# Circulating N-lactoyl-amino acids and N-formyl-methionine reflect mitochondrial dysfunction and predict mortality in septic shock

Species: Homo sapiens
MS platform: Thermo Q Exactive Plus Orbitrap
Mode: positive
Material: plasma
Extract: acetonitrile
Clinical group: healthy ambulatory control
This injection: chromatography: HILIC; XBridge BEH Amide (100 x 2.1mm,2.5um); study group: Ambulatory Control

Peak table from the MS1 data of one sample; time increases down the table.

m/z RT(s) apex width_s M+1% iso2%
171.169 410 8.3e5 25 8 -
315.110 410 1.9e5 6 - -
337.143 410 1.7e5 14 - -
153.158 410 7.4e4 20 - -
309.093 410 6.8e4 7 - -
243.134 410 6.3e4 11 - -
309.129 410 6.2e4 8 - -
229.118 410 4.7e4 11 - -
375.008 411 5.6e5 14 11 -
667.099 411 2.6e5 10 23 -
705.045 411 1.2e5 8 - -
302.020 411 7.6e4 10 - -
286.103 411 6.4e4 11 - -
163.116 411 5.8e4 19 - -
146.081 411 4.8e4 453 - -
141.066 411 4.7e4 34 - -
160.133 411 4.4e4 21 - -
185.092 411 3.0e4 11 - -
128.953 412 5.6e5 5 - -
74.096 412 2.9e5 110 - -
148.060 412 1.9e5 22 - -
629.152 412 1.7e5 8 - -
157.061 412 1.6e5 24 - -
132.085 412 1.5e5 12 - -
451.167 412 1.4e5 6 - -
403.083 412 1.3e5 6 - -
346.020 412 1.3e5 13 - -
73.076 412 1.1e5 39 - -
162.076 412 1.0e5 25 - -
256.300 412 8.9e4 218 - -
198.037 412 8.3e4 10 - -
145.061 412 8.2e4 12 - -
204.098 412 6.6e4 12 - -
981.170 412 6.6e4 6 - -
130.069 412 6.5e4 10 - -
277.104 412 6.4e4 5 - -
451.203 412 6.1e4 6 - -
673.116 412 5.7e4 11 - -
727.029 412 5.4e4 10 - -
435.029 412 4.0e4 8 - -
523.071 412 3.6e4 8 - -
204.142 412 3.5e4 5 - -
124.051 412 3.5e4 14 - -
364.141 412 3.2e4 14 - -
76.039 412 3.2e4 5 - -
76.076 412 3.0e4 27 - -
177.087 413 7.2e5 19 8 -
118.123 413 3.5e5 103 - -
317.056 413 3.3e5 297 12 -
473.149 413 2.7e5 6 17 -
99.055 413 1.9e5 70 - -
135.096 413 1.7e5 30 - -
396.990 413 1.6e5 15 - -
90.055 413 1.3e5 62 - -
689.081 413 1.2e5 12 - -
120.066 413 1.0e5 24 - -
328.198 413 9.3e4 5 - -
390.982 413 8.2e4 16 - -
351.187 413 8.1e4 7 - -
357.233 413 7.4e4 5 - -
161.038 413 7.3e4 7 - -
133.061 413 6.5e4 24 - -
425.065 413 6.1e4 5 - -
318.129 413 5.6e4 15 - -
174.087 413 5.5e4 18 - -
419.177 413 5.5e4 8 - -
412.964 413 4.7e4 16 - -
154.061 413 4.0e4 38 - -
357.207 413 3.8e4 5 - -
436.983 413 3.2e4 11 - -
187.126 413 3.1e4 20 - -
258.110 413 3.1e4 11 - -
84.044 415 6.0e5 77 5 -
114.091 415 4.6e5 110 - -
80.049 415 4.2e5 83 - -
257.074 415 4.1e5 10 12 -
104.992 415 2.8e5 80 - -
132.077 415 1.8e5 27 - -
176.103 415 1.2e5 15 - -
211.069 415 1.1e5 11 - -
351.213 415 9.0e4 6 - -
387.151 415 7.9e4 7 - -
651.134 415 7.5e4 11 - -
171.076 415 6.8e4 25 - -
457.009 415 6.1e4 14 - -
758.568 415 5.8e4 11 35 -
370.999 415 5.6e4 17 - -
304.040 415 5.5e4 7 - -
273.049 415 5.3e4 6 - -
266.105 415 5.1e4 9 - -
375.017 415 4.9e4 20 - -
117.074 415 4.7e4 17 - -
324.148 415 4.2e4 11 - -
194.102 415 4.2e4 88 - -
192.050 415 3.9e4 46 - -
82.052 415 3.5e4 36 - -
271.090 415 3.1e4 9 - -
146.092 415 3.1e4 27 - -
237.036 415 3.0e4 10 - -
359.043 416 4.1e5 37 11 -
342.188 416 2.4e5 6 - -
478.992 416 7.1e4 12 - -
227.064 416 7.0e4 12 - -
403.007 416 6.7e4 36 - -
450.158 416 6.2e4 6 - -
336.008 416 6.1e4 9 - -
262.081 416 4.6e4 19 - -
288.087 416 4.0e4 46 - -
451.005 416 3.6e4 14 - -
472.986 416 3.5e4 40 - -
320.013 416 3.5e4 7 - -
260.074 416 3.4e4 10 - -
441.146 416 3.3e4 5 - -
733.046 416 3.2e4 10 - -
227.043 416 3.1e4 10 - -
381.025 417 1.8e5 39 - -
522.202 417 1.6e5 9 - -
300.167 417 1.2e5 9 - -
359.124 417 1.2e5 69 - -
232.140 417 9.1e4 6 - -
320.034 417 6.6e4 11 - -
109.060 417 6.3e4 24 - -
277.139 417 6.3e4 10 - -
711.063 417 6.2e4 12 - -
281.048 417 5.2e4 64 - -
289.071 417 3.8e4 65 - -
263.056 417 3.4e4 68 - -
283.160 417 2.9e4 6 - -
331.147 418 6.3e5 11 14 -
347.121 418 3.2e5 10 13 -
527.158 418 2.4e5 9 26 -
317.132 418 1.9e5 8 - -
353.141 418 1.7e5 10 - -
543.132 418 1.2e5 8 - -
323.152 418 9.8e4 8 - -
333.106 418 7.6e4 9 - -
157.074 418 6.1e4 36 - -
325.112 418 5.8e4 7 - -
339.126 418 5.7e4 6 - -
155.043 418 4.5e4 30 - -
501.198 418 4.2e4 41 - -
211.105 418 3.9e4 6 - -
175.108 418 3.3e4 18 - -
494.966 418 3.2e4 53 - -
93.045 418 2.9e4 28 - -
359.031 418 2.8e4 36 - -
239.139 420 6.0e4 9 - -
199.069 420 4.1e4 18 - -
198.085 421 5.0e4 18 - -
332.193 421 3.9e4 6 - -
255.134 422 1.9e5 8 17 -
247.140 422 8.8e4 9 - -
219.134 422 6.0e4 9 - -
291.155 423 2.8e5 13 13 -
297.175 423 1.6e5 13 - -
84.081 423 8.9e4 12 - -
314.182 423 7.0e4 8 - -
151.048 423 4.6e4 30 - -
169.058 425 2.9e5 34 - -
152.032 425 3.1e4 25 - -
263.013 426 7.3e5 17 6 8
278.987 426 3.9e5 12 6 14
284.995 426 2.4e5 27 - -
178.059 426 2.0e5 43 8 -
375.098 426 6.6e4 65 - -
119.082 426 5.2e4 44 - -
322.077 426 3.8e4 5 - -
346.969 426 3.3e4 26 - -
185.032 427 1.2e5 28 - -
156.070 427 4.2e4 29 - -
300.969 427 3.5e4 26 - -
306.977 429 1.2e5 29 - -
196.010 429 4.5e4 25 - -
108.056 429 4.2e4 137 - -
233.150 430 3.4e5 7 10 -
242.090 430 1.3e5 13 - -
194.033 430 5.4e4 30 - -
225.123 431 7.7e5 8 12 3
226.116 431 2.3e5 13 9 -
204.134 431 1.1e5 12 - -
302.135 435 2.2e5 16 13 -
142.939 435 6.1e4 73 - -
122.081 436 8.7e5 74 - -
168.946 436 1.9e5 67 - -
430.161 436 7.9e4 66 20 -
226.988 436 7.8e4 63 - -
78.956 436 5.9e4 77 - -
203.053 436 4.2e4 60 - -
146.926 436 4.1e4 69 - -
239.001 436 3.9e4 62 - -
446.135 436 3.5e4 52 - -
297.022 436 3.4e4 40 - -
386.124 436 3.3e4 68 - -
279.056 436 3.1e4 81 - -
370.073 436 3.0e4 14 - -
402.098 436 2.9e4 40 - -
184.073 438 6.6e5 18 5 -
290.171 438 6.3e4 8 - -
316.921 438 3.9e4 55 - -
164.921 440 9.1e4 69 - -
304.161 442 2.9e5 8 11 -
206.055 442 9.1e4 17 - -
232.140 442 6.6e4 11 - -
186.995 442 4.6e4 70 - -
318.900 442 3.0e4 55 - -
290.884 442 2.9e4 50 - -
234.918 443 1.8e5 64 - -
144.927 444 5.9e5 43 - -
250.892 444 7.4e4 64 - -
290.146 444 6.7e4 9 - -
274.910 444 6.4e4 58 - -
250.949 444 6.4e4 62 - -
160.901 444 6.0e4 67 - -
279.155 444 3.3e4 11 - -
178.009 444 2.8e4 59 - -
184.920 446 6.8e4 69 - -
258.980 446 5.0e4 70 - -
276.155 447 8.0e4 11 - -
262.140 448 2.9e4 12 - -
184.108 450 2.8e4 16 - -
689.211 452 5.4e4 8 - -
684.255 452 2.9e4 8 - -
188.115 454 5.7e4 5 - -
259.140 454 4.6e4 13 - -
172.108 454 4.1e4 11 - -
375.224 454 4.0e4 7 - -
244.165 454 3.0e4 15 - -
204.148 455 1.5e5 13 - -
158.129 455 9.0e4 15 - -
164.074 456 5.6e4 21 - -
242.642 460 4.8e4 8 - -
399.144 461 1.2e5 21 16 -
315.067 461 4.9e4 12 - -
226.904 463 6.7e4 51 - -
457.021 463 3.9e4 77 - -
186.912 464 1.7e5 52 - -
154.061 464 2.9e4 22 - -
107.967 465 6.1e4 50 - -
204.923 467 3.0e4 47 - -
188.139 469 8.4e5 11 9 -
175.144 471 8.2e4 11 - -
279.686 471 4.2e4 18 - -
246.933 471 3.8e4 50 - -
242.878 471 3.0e4 53 - -
164.930 472 5.6e5 51 - -
174.124 472 3.5e5 14 - -
180.904 472 1.4e5 52 - -
262.907 472 9.5e4 35 - -
361.020 472 7.2e4 52 - -
242.907 472 5.9e4 34 - -
284.889 472 5.6e4 47 - -
315.068 472 4.4e4 16 - -
268.915 472 4.0e4 47 - -
340.883 472 2.9e4 51 - -
228.146 472 2.9e4 12 - -
236.998 473 1.2e5 98 - -
389.973 473 1.0e5 74 - -
289.151 473 4.5e4 12 - -
239.139 475 5.6e4 12 - -
221.149 475 5.4e4 8 - -
220.925 476 1.1e5 35 - -
204.134 476 3.4e4 8 - -
190.132 477 6.1e4 10 - -
202.886 477 5.1e4 50 - -
224.139 477 3.2e4 22 - -
124.938 477 2.9e4 51 - -
132.077 477 2.8e4 5 - -
144.113 479 1.1e5 13 - -
75.055 480 3.7e5 73 - -
70.065 480 2.0e5 4 - -
211.117 480 3.3e4 13 - -
487.950 480 3.2e4 30 - -
141.114 480 2.9e4 15 - -
88.076 481 5.9e5 79 - -
144.982 481 1.0e5 309 - -
157.108 481 7.2e4 5 - -
154.061 481 3.8e4 110 - -
195.121 481 2.9e4 50 - -
205.155 482 5.3e5 15 11 -
217.053 482 5.8e4 10 - -
325.047 482 5.4e4 5 - -
301.086 482 4.6e4 5 - -
175.085 482 4.5e4 21 - -
132.077 482 4.4e4 23 - -
259.075 482 4.2e4 9 - -
116.082 482 3.6e4 15 - -
158.092 484 5.3e5 8 9 -
219.083 484 4.8e5 10 6 -
145.108 484 1.9e5 14 - -
175.042 484 1.0e5 18 - -
179.090 484 7.2e4 11 - -
295.078 484 6.0e4 11 - -
148.108 484 5.4e4 10 - -
175.095 484 4.6e4 11 - -
241.064 484 4.6e4 10 - -
520.121 484 4.2e4 9 - -
235.057 485 8.9e4 9 - -
114.103 485 7.9e4 15 - -
87.079 485 4.4e4 14 - -
297.020 485 4.0e4 14 - -
193.035 485 3.1e4 18 - -
177.061 486 2.2e5 30 - -
349.230 486 2.2e5 11 12 -
213.075 486 2.0e5 14 - -
114.066 486 1.9e5 9 - -
174.088 486 7.5e4 15 - -
99.067 486 7.1e4 374 - -
275.038 486 4.6e4 29 - -
73.063 486 4.6e4 13 - -
128.082 486 4.5e4 16 - -
253.096 486 4.1e4 20 - -
246.181 487 5.3e5 7 12 -
122.081 487 4.9e5 9 - -
70.065 487 4.4e5 21 - -
131.090 487 4.0e5 4 - -
112.087 487 2.6e5 15 - -
85.076 487 1.3e5 24 - -
114.055 487 1.2e5 54 - -
146.092 487 8.9e4 15 - -
129.113 487 8.3e4 11 - -
371.212 487 5.4e4 10 - -
191.139 489 6.3e5 15 12 -
99.092 489 4.4e5 5 - -
252.134 489 1.3e5 7 - -
85.065 489 1.2e5 6 - -
161.120 489 8.6e4 7 - -
345.148 489 7.2e4 14 - -
173.103 489 5.4e4 14 - -
365.188 489 5.2e4 7 - -
439.203 489 3.5e4 15 - -
290.269 489 3.5e4 221 - -
88.112 489 3.3e4 36 - -
138.055 489 3.2e4 25 - -
94.065 489 3.0e4 28 - -
213.121 489 2.9e4 10 - -
183.110 490 5.1e5 11 8 -
359.164 490 2.4e5 14 - -
162.125 490 2.0e5 12 - -
157.108 490 1.2e5 12 - -
143.118 490 9.1e4 15 - -
303.069 490 8.8e4 11 - -
373.179 490 7.5e4 10 - -
351.197 490 6.2e4 10 - -
82.065 490 6.1e4 20 - -
221.066 490 6.0e4 10 - -
281.087 490 5.7e4 7 - -
375.138 490 4.7e4 11 - -
111.092 490 3.9e4 28 - -
225.207 490 3.9e4 24 - -
387.170 490 3.7e4 7 - -
131.095 490 3.0e4 9 - -
245.085 490 2.8e4 12 - -
113.107 491 3.8e5 10 6 -
205.092 491 2.2e5 14 11 -
74.024 491 8.3e4 21 - -
97.076 491 8.0e4 59 - -
327.008 491 6.1e4 27 - -
199.084 491 5.9e4 10 - -
479.123 491 4.9e4 15 - -
116.075 491 4.3e4 40 - -
558.060 491 4.3e4 16 - -
71.069 491 3.1e4 28 - -
128.071 492 7.2e5 19 6 5
99.092 492 6.4e5 13 5 -
175.125 492 5.3e5 18 - -
129.102 492 5.1e5 16 8 -
100.076 492 3.3e5 23 - -
207.051 492 1.7e5 18 - -
142.086 492 1.6e5 12 - -
114.066 492 1.6e5 6 - -
117.102 492 1.3e5 16 - -
231.069 492 8.9e4 24 - -
112.076 492 7.9e4 21 - -
175.044 492 7.8e4 20 - -
527.251 492 6.0e4 10 - -
297.041 492 5.2e4 24 - -
337.182 492 5.2e4 11 - -
499.132 492 4.4e4 16 - -
133.101 492 4.3e4 30 - -
116.066 492 4.1e4 16 - -
125.107 492 3.7e4 14 - -
239.106 492 3.7e4 28 - -
116.083 492 3.5e4 16 - -
117.110 492 3.0e4 11 - -
409.012 492 2.9e4 19 - -
638.219 492 2.8e4 13 - -
144.102 494 3.2e5 16 - -
293.218 494 6.0e4 12 - -
171.053 494 4.2e4 20 - -
131.084 494 3.6e4 11 - -
155.079 495 1.8e5 29 - -
311.035 495 1.7e5 21 - -
289.053 495 1.7e5 23 - -
260.197 495 1.6e5 9 - -
161.123 495 1.4e5 9 - -
185.069 495 1.4e5 18 - -
147.119 495 1.3e5 16 - -
477.150 495 6.2e4 19 - -
130.082 495 6.1e4 14 - -
147.105 495 5.8e4 16 - -
